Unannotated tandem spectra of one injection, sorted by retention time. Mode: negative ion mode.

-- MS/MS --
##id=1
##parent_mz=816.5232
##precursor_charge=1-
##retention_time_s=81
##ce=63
# Product m/z|Relative
152.9924|3
168.0401|100
224.0644|11
255.2301|59
256.2310|13
257.2172|2
259.2372|2
279.1884|3
279.2281|78
280.2303|7
281.2456|16
282.2442|3
283.2601|18
303.2278|31
304.2316|4
305.2432|18
306.2457|4
460.9753|2
769.6103|3

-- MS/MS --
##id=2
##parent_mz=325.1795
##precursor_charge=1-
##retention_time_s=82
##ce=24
# Product m/z|Relative
105.0681|3
109.0627|2
119.0860|2
127.0716|4
135.1142|2
137.0105|3
145.0944|2
149.1289|4
169.9998|4
183.0089|45
184.0135|15
185.0151|3
186.0197|2
197.0284|7
198.0229|2
227.9806|2
238.0475|2
278.9898|2
284.2432|2
288.9889|3
308.9870|2
325.1807|100

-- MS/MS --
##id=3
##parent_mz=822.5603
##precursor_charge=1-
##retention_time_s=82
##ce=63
# Product m/z|Relative
121.9953|4
139.9963|3
152.9919|3
168.0398|100
169.0439|11
170.0439|5
224.0592|6
253.2088|3
255.2281|13
256.2286|3
260.9949|3
279.2284|63
280.2318|21
281.2442|80
282.2465|14
283.2608|55
284.2621|22
301.1737|3
303.2246|6
308.2587|3
517.0139|3
549.9771|4

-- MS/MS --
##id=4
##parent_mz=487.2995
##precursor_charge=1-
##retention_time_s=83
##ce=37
# Product m/z|Relative
112.9831|13
130.0947|12
134.9724|12
140.9966|11
149.9152|12
153.1212|12
158.0899|11
164.0275|13
174.0561|20
213.0142|20
233.2260|19
283.1049|100
284.1046|15
287.1387|11
306.9767|14
309.0277|11
339.0191|14
345.9865|15
346.0311|13
351.0436|12
389.1308|12
389.3297|11

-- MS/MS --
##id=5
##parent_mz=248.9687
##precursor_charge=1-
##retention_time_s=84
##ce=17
# Product m/z|Relative
167.0066|1
202.1395|1
205.1525|1
248.9690|100

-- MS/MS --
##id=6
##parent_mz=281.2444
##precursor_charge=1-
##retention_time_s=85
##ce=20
# Product m/z|Relative
108.9917|3
115.0003|3
118.9911|4
123.0013|5
141.0286|3
162.0192|4
168.9889|2
173.0597|2
179.0005|2
183.0098|1
196.0130|3
208.0750|3
209.1495|5
212.9788|3
213.9957|3
216.9865|5
233.9782|3
240.9892|4
242.9825|3
261.0249|2
267.0810|1
281.2445|100

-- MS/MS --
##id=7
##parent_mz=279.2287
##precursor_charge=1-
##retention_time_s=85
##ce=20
# Product m/z|Relative
121.0633|7
130.9893|12
131.0129|5
132.0470|5
154.9885|7
164.0153|5
165.0335|7
183.0011|4
191.0099|8
191.0626|7
192.9877|4
193.0871|4
194.0485|6
196.0035|8
235.0160|5
235.2389|4
236.1703|4
239.0094|4
240.9805|16
262.1420|9
268.0838|6
279.2290|100

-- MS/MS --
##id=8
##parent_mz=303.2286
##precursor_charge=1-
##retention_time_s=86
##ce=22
# Product m/z|Relative
148.0339|34
155.1441|26
163.0670|27
168.9885|28
178.9879|40
186.9937|69
194.9858|38
199.1652|64
205.0107|26
215.9992|38
218.9926|51
233.0291|34
233.1461|26
238.0322|26
263.9661|33
264.9843|67
266.0009|30
274.9733|30
284.0084|33
284.9719|50
289.1841|40
303.2286|100

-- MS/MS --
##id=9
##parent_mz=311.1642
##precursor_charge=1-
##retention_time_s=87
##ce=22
# Product m/z|Relative
119.0480|2
136.0708|4
141.1251|12
159.9957|5
167.1396|8
169.1573|5
170.0006|6
182.9851|3
183.0101|49
184.0129|10
188.9937|4
192.1166|3
198.0316|3
211.0733|4
239.0739|4
245.0004|2
246.9718|2
269.1076|2
270.0425|2
271.0193|3
292.9782|2
311.1640|100

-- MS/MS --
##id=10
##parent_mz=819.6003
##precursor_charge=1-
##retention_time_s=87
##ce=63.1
# Product m/z|Relative
168.0141|4
168.0404|100
169.0425|6
255.2285|4
279.2287|49
280.2313|10
281.2437|13
282.2467|2
283.2602|21
284.2638|7
305.2465|2

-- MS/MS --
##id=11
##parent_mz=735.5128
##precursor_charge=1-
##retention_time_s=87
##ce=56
# Product m/z|Relative
168.0401|100
169.0433|3
687.5372|3

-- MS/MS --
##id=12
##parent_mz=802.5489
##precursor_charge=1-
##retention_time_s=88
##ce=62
# Product m/z|Relative
102.9545|8
119.0119|4
140.0058|4
155.1010|4
168.0397|63
224.0650|9
239.2309|5
255.2277|52
256.2311|5
259.2418|8
279.2286|100
280.2318|21
281.2431|50
282.2492|6
283.2569|4
303.2282|32
304.2343|5
304.9909|5
305.2411|8
369.9751|4
466.3131|5
474.9724|5

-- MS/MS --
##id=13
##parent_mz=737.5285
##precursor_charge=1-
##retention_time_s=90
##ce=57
# Product m/z|Relative
168.0403|100
169.0437|5
687.5347|3

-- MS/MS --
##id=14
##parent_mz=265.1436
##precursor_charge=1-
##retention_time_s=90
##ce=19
# Product m/z|Relative
100.9955|2
102.0242|2
107.0354|1
109.9695|3
116.9978|1
135.0311|2
138.9615|4
148.9990|2
156.9318|2
165.1365|2
175.0435|5
179.0340|2
204.2287|1
208.0230|1
223.1605|2
228.9861|3
246.9774|3
261.2632|1
265.1445|100

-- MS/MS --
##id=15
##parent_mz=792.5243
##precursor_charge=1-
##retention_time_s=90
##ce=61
# Product m/z|Relative
152.9932|2
168.0400|70
169.0424|3
224.0655|5
255.2289|60
256.2319|6
279.2292|100
280.2325|18
281.2436|35
282.2510|4
303.2242|3
743.5906|2

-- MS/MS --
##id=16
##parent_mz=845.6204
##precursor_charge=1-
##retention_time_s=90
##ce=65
# Product m/z|Relative
168.0402|100
169.0434|4
283.2604|3
305.2400|3

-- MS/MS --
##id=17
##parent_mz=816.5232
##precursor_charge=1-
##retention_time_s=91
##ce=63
# Product m/z|Relative
152.9920|4
168.0398|100
205.1912|3
224.0661|6
255.1900|2
255.2286|48
256.2326|10
259.2381|5
279.2288|54
280.2312|4
281.2429|12
283.2586|10
303.2290|23
304.2344|5
305.2447|16
306.2506|3
307.2568|2

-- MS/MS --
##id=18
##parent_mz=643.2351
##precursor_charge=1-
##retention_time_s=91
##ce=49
# Product m/z|Relative
102.0867|49
152.0458|58
211.0573|46
216.0849|100
302.9753|70
305.9889|56
340.9937|44
346.9896|49
358.9926|50
366.9813|59
404.2039|64
407.9888|78
416.9841|71
418.9980|70
426.9735|77
439.9653|81
451.0193|45
458.9740|55
464.9633|74
481.9996|47
504.9872|44
546.9836|49

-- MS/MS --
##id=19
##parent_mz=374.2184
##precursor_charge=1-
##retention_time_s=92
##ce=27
# Product m/z|Relative
126.9964|81
158.0362|53
167.0347|48
178.9912|50
182.0695|95
186.9982|60
206.0192|100
210.9060|52
210.9915|55
226.9990|82
229.9934|76
239.2305|61
249.9961|61
253.0056|48
253.1217|51
280.0030|73
287.2336|60
294.0069|58
319.0767|52
332.1684|53
342.9283|56
354.9824|78

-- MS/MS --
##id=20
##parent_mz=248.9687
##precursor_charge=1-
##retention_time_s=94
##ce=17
# Product m/z|Relative
112.0607|1
128.9883|1
143.0392|3
182.9822|1
194.0437|1
205.1553|3
207.1250|1
211.0117|1
231.9829|1
248.9686|100

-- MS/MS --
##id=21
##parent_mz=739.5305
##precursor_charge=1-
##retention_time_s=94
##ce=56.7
# Product m/z|Relative
125.0947|2
168.0403|100
169.0400|7
255.2286|2
279.2285|13
281.2411|4
282.2477|2
687.5369|4

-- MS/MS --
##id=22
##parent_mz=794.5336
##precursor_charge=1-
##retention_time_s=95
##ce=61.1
# Product m/z|Relative
168.0398|100
169.0433|10
224.0657|6
255.2287|57
256.2321|9
279.2259|42
280.2314|21
281.2436|71
282.2478|16
283.2578|7
303.2234|3

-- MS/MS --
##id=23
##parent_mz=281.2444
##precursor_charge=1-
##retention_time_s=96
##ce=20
# Product m/z|Relative
106.9921|5
113.9870|9
116.9940|4
139.9866|8
146.0164|4
151.0171|3
163.0091|9
167.0076|11
173.0733|4
174.0552|6
179.9903|7
182.0020|4
198.9956|7
201.8237|7
210.9763|3
214.9913|10
237.2038|6
238.0470|6
243.0043|5
244.9733|7
267.2802|3
281.2436|100

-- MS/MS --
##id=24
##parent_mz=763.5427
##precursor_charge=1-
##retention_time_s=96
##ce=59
# Product m/z|Relative
168.0400|100
169.0428|3
255.2290|3
283.2596|4
303.2279|4
715.5646|3

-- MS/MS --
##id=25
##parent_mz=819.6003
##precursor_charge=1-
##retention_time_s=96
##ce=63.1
# Product m/z|Relative
152.9926|2
168.0399|100
169.0442|2
224.0644|2
255.2282|6
256.2306|4
279.2287|49
280.2318|9
281.2441|11
283.2583|20
284.2625|3
305.2419|4

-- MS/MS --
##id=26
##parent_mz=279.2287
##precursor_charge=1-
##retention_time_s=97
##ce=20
# Product m/z|Relative
111.0053|7
113.0544|8
125.0056|8
128.9914|11
132.9863|11
168.1135|5
178.9866|6
179.0512|6
183.1377|9
190.9886|5
191.9881|4
216.9865|8
217.0584|10
222.9977|5
232.9767|8
233.1410|7
237.2150|6
239.9849|5
240.9809|7
251.0314|13
260.9763|7
279.2295|100

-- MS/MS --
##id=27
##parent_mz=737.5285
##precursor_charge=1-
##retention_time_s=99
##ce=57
# Product m/z|Relative
168.0400|100
169.0437|7
449.3084|2
687.5352|4

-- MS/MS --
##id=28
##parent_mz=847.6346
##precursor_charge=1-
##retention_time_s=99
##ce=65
# Product m/z|Relative
168.0397|100
169.0419|6
170.0462|3
283.2638|3
305.2423|3

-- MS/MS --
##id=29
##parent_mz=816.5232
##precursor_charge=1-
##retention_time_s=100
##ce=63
# Product m/z|Relative
111.0751|2
152.9922|5
163.1433|2
168.0402|100
205.1953|3
224.0645|11
255.2284|91
256.2332|16
259.2366|8
279.2294|86
280.2317|12
281.2062|2
281.2446|27
282.2504|4
283.2279|3
283.2584|9
303.2274|38
304.2285|7
305.2444|31
306.2454|6
468.9796|2
769.6129|3

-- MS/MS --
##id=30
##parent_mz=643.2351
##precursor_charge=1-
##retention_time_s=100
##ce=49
# Product m/z|Relative
112.9806|90
119.0139|69
167.0709|52
178.0236|55
193.1898|49
203.1008|86
237.0898|76
277.9871|56
323.9698|58
328.9777|53
345.0549|100
353.9775|56
360.9755|65
363.9654|49
376.9796|53
416.9921|99
421.9826|88
458.9673|66
498.9956|51
508.0905|70
517.4640|71
518.4627|58

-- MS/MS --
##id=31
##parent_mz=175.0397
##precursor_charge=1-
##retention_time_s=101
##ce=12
# Product m/z|Relative
101.0054|12
104.9985|13
116.9978|6
117.9981|9
119.0151|32
120.0085|12
132.9945|6
133.0654|1
134.9751|4
135.0371|13
145.0107|4
145.0250|5
175.0399|100

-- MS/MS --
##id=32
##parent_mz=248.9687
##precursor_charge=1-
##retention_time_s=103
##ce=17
# Product m/z|Relative
125.0173|2
129.0555|1
137.0721|1
141.9284|1
206.1590|1
222.0079|1
244.8203|1
248.9687|100

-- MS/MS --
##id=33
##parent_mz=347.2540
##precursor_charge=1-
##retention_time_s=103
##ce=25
# Product m/z|Relative
119.0147|78
129.0199|41
139.0794|32
173.1287|62
180.0078|44
188.0090|35
196.9846|44
204.0098|63
216.0080|42
218.9816|26
222.0058|34
241.0008|37
254.0542|100
266.9733|63
269.0764|27
269.1509|80
270.1527|46
282.9648|32
283.9278|25
295.1760|24
308.9836|65
315.2437|44

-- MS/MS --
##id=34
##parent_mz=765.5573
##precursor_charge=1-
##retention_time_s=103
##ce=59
# Product m/z|Relative
121.9992|2
168.0402|100
169.0401|4
196.0347|2
224.0613|2
255.2275|15
279.2290|3
281.2438|3
283.2613|6
303.2268|4
305.2436|3
715.5657|2

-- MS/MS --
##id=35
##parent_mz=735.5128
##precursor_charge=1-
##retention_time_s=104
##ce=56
# Product m/z|Relative
168.0401|100
169.0429|3
687.5356|3

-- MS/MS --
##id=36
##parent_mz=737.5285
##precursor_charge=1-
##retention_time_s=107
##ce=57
# Product m/z|Relative
168.0403|100
169.0439|5
687.5328|2

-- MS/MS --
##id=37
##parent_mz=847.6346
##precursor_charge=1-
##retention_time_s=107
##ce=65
# Product m/z|Relative
168.0400|100
169.0418|3
170.0459|3
305.2415|2

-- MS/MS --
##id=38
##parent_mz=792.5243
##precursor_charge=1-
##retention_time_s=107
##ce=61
# Product m/z|Relative
168.0396|37
169.0453|2
224.0646|8
255.2285|54
256.2321|10
279.2289|100
280.2312|17
281.2435|38
282.2485|3
283.2598|4

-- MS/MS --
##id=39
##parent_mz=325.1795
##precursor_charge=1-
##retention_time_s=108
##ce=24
# Product m/z|Relative
112.9770|1
119.0476|5
161.1252|2
170.0004|3
171.9986|2
173.0048|1
179.0985|2
183.0087|39
184.0138|9
185.0034|3
197.0236|11
197.2288|2
198.0276|6
211.0421|2
212.0448|1
216.9608|1
238.0470|1
239.0738|1
254.0868|2
293.1101|2
297.2025|3
325.1800|100

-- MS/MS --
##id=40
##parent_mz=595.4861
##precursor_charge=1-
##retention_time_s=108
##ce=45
# Product m/z|Relative
125.0943|24
139.1095|10
141.1251|10
171.0988|27
279.2289|100
280.2253|12
281.2438|43
295.2245|19
297.2397|74
298.2425|23
299.2461|16
313.2320|30
314.2310|11
315.2499|97
316.2529|31
533.4808|10
559.4607|12
560.4659|18
577.4799|29
578.4825|15
580.4903|11
595.4883|38

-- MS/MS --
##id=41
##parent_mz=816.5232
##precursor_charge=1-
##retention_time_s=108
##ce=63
# Product m/z|Relative
130.9856|3
168.0401|100
205.1903|2
219.1204|2
224.0654|14
255.2280|76
256.2323|7
257.2360|3
259.2360|3
279.2282|85
280.2276|10
281.2453|30
282.2495|5
283.2227|3
283.2589|17
303.1964|4
303.2287|32
304.2325|5
305.2445|24
306.2462|5
307.2626|2
769.6223|4

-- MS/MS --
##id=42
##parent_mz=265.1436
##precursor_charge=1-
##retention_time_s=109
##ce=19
# Product m/z|Relative
105.0503|11
108.9872|9
109.9987|5
111.0090|7
119.0139|9
134.9843|4
138.9947|7
140.9553|6
144.9854|5
145.0484|5
151.0169|9
152.0072|5
154.9896|6
156.9456|9
167.0031|5
207.0783|5
216.9865|12
220.0195|4
223.1434|5
245.0167|10
246.9774|12
265.1427|100

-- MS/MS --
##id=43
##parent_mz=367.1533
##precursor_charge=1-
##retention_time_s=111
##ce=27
# Product m/z|Relative
108.9895|2
111.0749|2
137.9946|3
139.0032|1
183.0105|4
193.0071|2
209.7794|2
212.9891|2
232.9255|1
244.9793|3
255.2258|2
264.1981|2
265.0024|1
272.0101|1
281.0411|1
297.9998|1
306.9763|2
307.2939|3
311.1598|7
312.1530|2
324.3269|1
367.1530|100

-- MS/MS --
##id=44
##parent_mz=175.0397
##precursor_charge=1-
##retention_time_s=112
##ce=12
# Product m/z|Relative
101.0036|7
101.0305|5
102.9822|1
103.0182|15
116.9995|4
119.0117|20
135.0331|5
143.0105|11
145.0273|4
159.0018|6
175.0396|100

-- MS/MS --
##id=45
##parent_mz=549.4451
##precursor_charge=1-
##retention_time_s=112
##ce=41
# Product m/z|Relative
154.9896|70
157.0837|43
159.0633|45
168.1345|38
171.0992|68
223.2010|39
271.2208|42
277.2138|62
279.2263|53
279.9522|53
292.9743|53
295.2238|58
349.3032|47
433.3647|39
435.3841|42
487.4422|50
507.4710|67
515.4316|45
531.4354|88
532.4316|84
533.4492|92
549.4465|100

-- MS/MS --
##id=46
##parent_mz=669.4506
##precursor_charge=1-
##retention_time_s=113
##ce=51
# Product m/z|Relative
111.0790|10
121.0251|2
123.0784|5
125.0944|100
125.8675|2
126.0982|9
169.0843|16
174.0827|2
180.0225|2
181.1547|2
187.0940|44
188.0952|8
189.0813|2
196.9959|2
226.0080|2
243.1195|3
255.2293|34
256.2318|8
261.1328|6
262.1351|3
315.0036|2
596.4934|2

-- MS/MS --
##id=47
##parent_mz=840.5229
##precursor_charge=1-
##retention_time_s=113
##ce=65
# Product m/z|Relative
112.9831|3
119.0312|4
134.9804|3
168.0396|61
223.0068|5
224.0632|9
255.2286|100
256.2282|11
259.2404|4
264.9811|3
279.2276|21
281.2444|20
282.2459|5
283.2595|37
303.2282|29
304.2336|5
305.2444|5
327.2293|6
328.2303|4
329.2399|4
412.9739|4
524.9985|3

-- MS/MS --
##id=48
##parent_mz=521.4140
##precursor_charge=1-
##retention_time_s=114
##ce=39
# Product m/z|Relative
112.9838|34
125.0922|32
183.1182|30
195.0199|33
199.1656|35
219.2079|41
249.1807|41
271.2227|72
279.2288|32
311.1626|47
315.0401|30
347.3292|71
377.3370|63
391.3166|47
394.4792|59
403.3117|61
461.4193|46
485.3950|53
503.3703|58
503.4022|80
505.4183|45
521.4130|100

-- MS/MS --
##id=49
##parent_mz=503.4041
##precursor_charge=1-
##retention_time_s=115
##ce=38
# Product m/z|Relative
132.9733|27
170.9783|20
192.0939|19
197.0154|20
255.1483|20
256.9980|20
279.2302|72
281.2182|27
281.2475|62
282.2453|33
323.9825|29
387.3535|19
441.4020|78
443.4199|32
444.4128|19
460.2864|35
468.3759|21
485.3968|50
486.3938|100
487.4013|29
488.4066|24
503.4016|56

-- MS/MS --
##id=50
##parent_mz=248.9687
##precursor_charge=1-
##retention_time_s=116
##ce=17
# Product m/z|Relative
108.4507|2
109.0297|1
116.6854|2
203.9999|2
248.9686|100

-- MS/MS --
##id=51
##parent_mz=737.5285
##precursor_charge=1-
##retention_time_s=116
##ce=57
# Product m/z|Relative
168.0400|100
169.0434|5
687.5355|3
688.5314|3

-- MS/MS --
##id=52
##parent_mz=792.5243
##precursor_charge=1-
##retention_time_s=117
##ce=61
# Product m/z|Relative
168.0403|24
224.0669|6
255.2285|59
256.2333|9
279.2286|100
280.2321|20
281.2450|34
282.2464|5
283.2594|2

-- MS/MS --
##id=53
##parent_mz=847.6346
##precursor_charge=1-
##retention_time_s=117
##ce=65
# Product m/z|Relative
168.0401|100
169.0418|4
283.2588|4
303.2296|2
305.2444|4

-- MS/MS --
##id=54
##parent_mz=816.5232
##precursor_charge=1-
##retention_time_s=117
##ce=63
# Product m/z|Relative
154.9886|2
155.1056|3
168.0398|75
169.0410|2
206.0497|3
224.0657|15
231.2090|3
255.2276|100
256.2326|12
259.2418|4
260.2392|3
268.9803|5
279.2288|79
280.2314|7
281.2442|16
283.2617|8
303.2272|38
304.2321|11
305.2435|17
306.2441|5
324.9987|3
589.9858|2

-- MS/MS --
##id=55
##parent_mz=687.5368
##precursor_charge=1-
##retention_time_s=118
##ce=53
# Product m/z|Relative
108.9896|4
111.0076|3
118.9873|3
125.9924|4
140.9924|3
148.9919|4
168.0396|100
169.0430|10
187.1268|3
216.9866|3
230.9981|4
255.1813|3
256.2284|3
263.9946|4
274.9816|3
325.9665|3
336.9908|4
356.9871|3
439.9443|3
480.9991|4
512.0065|2
617.3554|3

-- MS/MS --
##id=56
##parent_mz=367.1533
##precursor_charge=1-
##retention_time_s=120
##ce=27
# Product m/z|Relative
124.9875|2
139.1094|4
142.9965|2
152.9919|4
159.9518|4
161.0587|2
172.0352|5
183.9442|5
200.0175|6
205.1572|3
215.1645|5
216.9916|2
224.0365|2
237.9352|3
253.2493|4
272.1121|3
299.9885|3
307.3053|7
311.1669|6
314.0445|2
354.1280|2
367.1536|100

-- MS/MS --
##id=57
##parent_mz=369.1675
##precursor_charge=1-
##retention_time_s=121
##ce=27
# Product m/z|Relative
100.9535|3
113.0189|3
116.9937|3
136.0588|4
159.1571|2
165.9973|2
169.1476|2
173.0415|4
174.9965|3
181.0472|2
207.9873|2
208.9048|2
225.9100|4
240.9838|2
246.0353|2
259.9823|2
262.9775|2
268.1090|3
293.9940|3
311.1676|2
330.9767|3
369.1679|100

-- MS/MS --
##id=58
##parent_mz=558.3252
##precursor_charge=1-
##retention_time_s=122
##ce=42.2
# Product m/z|Relative
168.0400|2
224.0638|6
281.2438|7
283.2600|100
284.2623|21
541.4541|4

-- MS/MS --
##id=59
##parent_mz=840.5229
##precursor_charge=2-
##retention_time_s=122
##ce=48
# Product m/z|Relative
109.0987|3
147.1151|3
168.0406|30
224.0662|12
229.1894|3
255.2286|100
256.2317|11
259.2379|7
279.2276|16
280.2296|6
281.2433|13
283.2406|17
283.2585|13
284.2393|4
303.2289|69
304.2321|8
305.2436|4
327.2271|34
328.2325|11
329.2428|26
330.2484|5
480.3034|8

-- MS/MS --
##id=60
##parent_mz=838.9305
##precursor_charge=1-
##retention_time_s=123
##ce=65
# Product m/z|Relative
108.8997|4
110.8953|3
118.9873|5
130.9922|4
135.0810|3
152.9917|4
163.0696|6
168.0085|4
168.0398|34
175.1420|3
189.1564|4
198.1844|4
224.0671|6
255.1883|6
255.2280|100
256.2318|24
279.2313|17
281.2447|10
283.2401|9
303.2281|19
327.2204|5
329.2443|3

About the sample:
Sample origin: Homo sapiens
Mass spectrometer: Agilent 6550 QTOF
Preparation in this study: Chloroform-methanol (2:1) extraction split into aqueous and organic fractions, reconstituted in methanol-water with reserpine internal standard; HILIC and RPLC on Agilent 6550 Q-TOF, positive and negative ionization.
Clinical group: unexplained infertility
Method: HILIC negative mode
Material: follicular fluid
Run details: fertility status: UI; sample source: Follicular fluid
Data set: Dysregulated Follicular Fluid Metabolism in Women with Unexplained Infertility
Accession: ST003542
